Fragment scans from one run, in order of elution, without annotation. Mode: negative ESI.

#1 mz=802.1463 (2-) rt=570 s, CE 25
abundant, >30%: m/z 742.543	281.250	253.218
less abundant, 5-30%: m/z 506.327	478.298
low abundance, <5%: m/z 224.069	168.043

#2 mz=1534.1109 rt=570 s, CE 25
abundant, >30%: m/z 742.543	716.527	281.250	253.218
less abundant, 5-30%: m/z 255.234
low abundance, <5%: m/z 480.311	478.296	168.043

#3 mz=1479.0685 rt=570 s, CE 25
abundant, >30%: m/z 747.523	721.505	720.500	302.222	301.219	281.250
less abundant, 5-30%: m/z 687.545	437.287	436.286	418.276	258.231	257.229	255.234
low abundance, <5%: m/z 301.974	203.181	152.995	140.012	78.958

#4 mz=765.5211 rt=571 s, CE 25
abundant, >30%: m/z 705.529	269.250	256.237	255.234	242.221	241.218	227.202
less abundant, 5-30%: m/z 765.529	329.243	328.237	327.235	306.254	303.235	284.248	270.254	257.242	228.207	213.888

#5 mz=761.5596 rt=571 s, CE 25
abundant, >30%: m/z 674.488	392.230	391.227	281.249	256.237	255.234	152.995	78.958
less abundant, 5-30%: m/z 701.560	420.262	419.259	410.240	409.238	327.234	284.269	283.268	282.253	253.218

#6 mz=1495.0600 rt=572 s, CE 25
abundant, >30%: m/z 763.510	762.515	328.239	327.235	301.903	256.237	255.233
less abundant, 5-30%: m/z 283.244	198.871	140.876	101.116

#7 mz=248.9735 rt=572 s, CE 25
abundant, >30%: m/z 248.974
low abundance, <5%: m/z 126.958

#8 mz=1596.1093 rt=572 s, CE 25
abundant, >30%: m/z 788.530	327.235	283.243	281.250
less abundant, 5-30%: m/z 1228.519	1136.885	478.299	421.560	289.892	284.167	224.778	128.482	113.141	102.822	82.861	78.958

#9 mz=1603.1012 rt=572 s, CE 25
abundant, >30%: m/z 112.985
less abundant, 5-30%: m/z 1127.805	797.005	508.916	508.833	308.862	283.329	282.223	226.328	214.442	151.824	80.615	77.719

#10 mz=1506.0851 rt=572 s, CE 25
abundant, >30%: m/z 748.524	747.519	281.250	255.234
less abundant, 5-30%: m/z 1225.783	724.834	688.551	687.549	429.281	390.185	301.942	284.232	282.254	264.412	256.240	253.218	152.996	78.959

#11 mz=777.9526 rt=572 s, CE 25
abundant, >30%: m/z 717.530	255.234	254.222	253.218
less abundant, 5-30%: m/z 718.535	256.237
low abundance, <5%: m/z 716.529	481.317	480.311	224.069	168.043

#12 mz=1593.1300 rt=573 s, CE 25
abundant, >30%: m/z 861.553	775.550	774.547	743.541	742.544	327.235	281.249	253.218
less abundant, 5-30%: m/z 1256.928	478.296	464.316	328.239	283.242	282.254	279.235	255.235	254.220	169.080

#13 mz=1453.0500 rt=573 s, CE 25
abundant, >30%: m/z 721.504	720.500	301.218
less abundant, 5-30%: m/z 437.289	436.287	418.277	302.223	301.947	258.235	257.229
low abundance, <5%: m/z 1010.530	750.557	586.043	135.087	103.014

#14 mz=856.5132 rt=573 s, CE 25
abundant, >30%: m/z 788.525	327.234	283.243	281.250
less abundant, 5-30%: m/z 796.573	478.296	405.007	319.292	305.239	304.239	301.948	246.959	238.188	229.197	140.010	81.086

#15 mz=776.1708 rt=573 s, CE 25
abundant, >30%: m/z 716.527	255.234	253.218
low abundance, <5%: m/z 480.312	168.043

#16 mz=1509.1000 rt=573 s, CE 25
abundant, >30%: m/z 717.529	716.528	255.234	253.218
less abundant, 5-30%: m/z 281.250	256.237	254.222
low abundance, <5%: m/z 788.542	777.549	776.551	760.503	690.565	480.310	327.234	301.218	255.262	168.043	78.958

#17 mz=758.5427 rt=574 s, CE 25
abundant, >30%: m/z 251.203
less abundant, 5-30%: m/z 698.515	464.313	448.285	327.234	283.244
low abundance, <5%: m/z 752.940	446.308	430.274	364.312	301.904	281.250

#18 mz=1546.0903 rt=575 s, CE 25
abundant, >30%: m/z 788.527	327.234	283.244	281.250
less abundant, 5-30%: m/z 478.296	229.196	196.038	78.958
low abundance, <5%: m/z 1009.468	787.536	700.519	537.478	423.314	417.245	303.233	301.218	282.253	140.011

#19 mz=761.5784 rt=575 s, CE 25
abundant, >30%: m/z 701.563	674.488	392.230	391.228	283.266	256.237	255.234	152.995	78.958
less abundant, 5-30%: m/z 420.262	419.259	410.239	409.238	284.269	282.253	281.250	253.218	168.043

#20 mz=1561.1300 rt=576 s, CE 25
abundant, >30%: m/z 743.546	742.543	281.250	280.237	279.234	255.234	253.218
less abundant, 5-30%: m/z 282.253	256.238	254.222
low abundance, <5%: m/z 803.560	802.561	481.318	480.312	478.297	281.214	224.070	168.043

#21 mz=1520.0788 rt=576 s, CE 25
abundant, >30%: m/z 788.526	327.234	283.242	281.250
less abundant, 5-30%: m/z 762.515	761.517	702.559	697.373	675.487	674.487	478.298	431.436	417.242	281.217	255.234	196.038	152.996	78.958

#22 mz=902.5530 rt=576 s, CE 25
abundant, >30%: m/z 112.985
less abundant, 5-30%: m/z 842.572	327.235	307.266	283.244
low abundance, <5%: m/z 460.441	270.215	219.846	161.039	85.090

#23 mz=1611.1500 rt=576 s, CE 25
abundant, >30%: m/z 793.560	792.556	743.547	742.543	303.234	282.254	281.250	279.235	255.233	253.218
less abundant, 5-30%: m/z 1459.674	329.250	304.238	281.219	280.235	263.057	254.221	189.187

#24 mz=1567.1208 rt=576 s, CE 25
abundant, >30%: m/z 775.551	774.546	717.530	716.527	327.234	253.218
less abundant, 5-30%: m/z 480.313	464.317	328.239	301.886	284.249	283.245	281.251	256.239	255.234	254.222	229.197	127.841

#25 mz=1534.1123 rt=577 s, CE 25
abundant, >30%: m/z 742.543	716.526	279.234	255.234	253.218
less abundant, 5-30%: m/z 774.545	480.313	327.234	281.249
low abundance, <5%: m/z 802.561	776.548	743.546	717.532	301.894	168.043

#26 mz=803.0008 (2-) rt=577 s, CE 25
abundant, >30%: m/z 743.547	742.543	281.250	279.234	255.234	253.218
less abundant, 5-30%: m/z 480.311	280.237
low abundance, <5%: m/z 478.294	282.252	256.238	254.221	168.043

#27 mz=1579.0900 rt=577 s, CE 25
abundant, >30%: m/z 789.530	788.528	328.236	327.233	281.250
less abundant, 5-30%: m/z 884.687	593.812	390.463	362.875	299.997	283.245	282.255	249.157	234.749	133.604	125.104	108.077

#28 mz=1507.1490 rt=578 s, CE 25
abundant, >30%: m/z 689.564
less abundant, 5-30%: m/z 742.539	279.234	168.043
low abundance, <5%: m/z 690.575	281.250	255.234	253.218	78.958

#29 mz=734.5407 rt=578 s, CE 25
abundant, >30%: m/z 674.517	255.234	227.202
less abundant, 5-30%: m/z 647.476	436.283	329.249	327.237	303.234	241.219
low abundance, <5%: m/z 418.393	391.225	197.809

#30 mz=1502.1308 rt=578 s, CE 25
abundant, >30%: m/z 742.542	698.562	281.250	279.234	255.234	253.218
less abundant, 5-30%: m/z 802.566	536.506	480.316	119.034	101.024	89.024
low abundance, <5%: m/z 1150.046	1064.592	1044.377	280.238	275.365	113.024

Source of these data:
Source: Homo sapiens
MS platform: ABI Sciex 6600 TripleTOF
Material: Cultured cells
Genotype: wild type
Strain: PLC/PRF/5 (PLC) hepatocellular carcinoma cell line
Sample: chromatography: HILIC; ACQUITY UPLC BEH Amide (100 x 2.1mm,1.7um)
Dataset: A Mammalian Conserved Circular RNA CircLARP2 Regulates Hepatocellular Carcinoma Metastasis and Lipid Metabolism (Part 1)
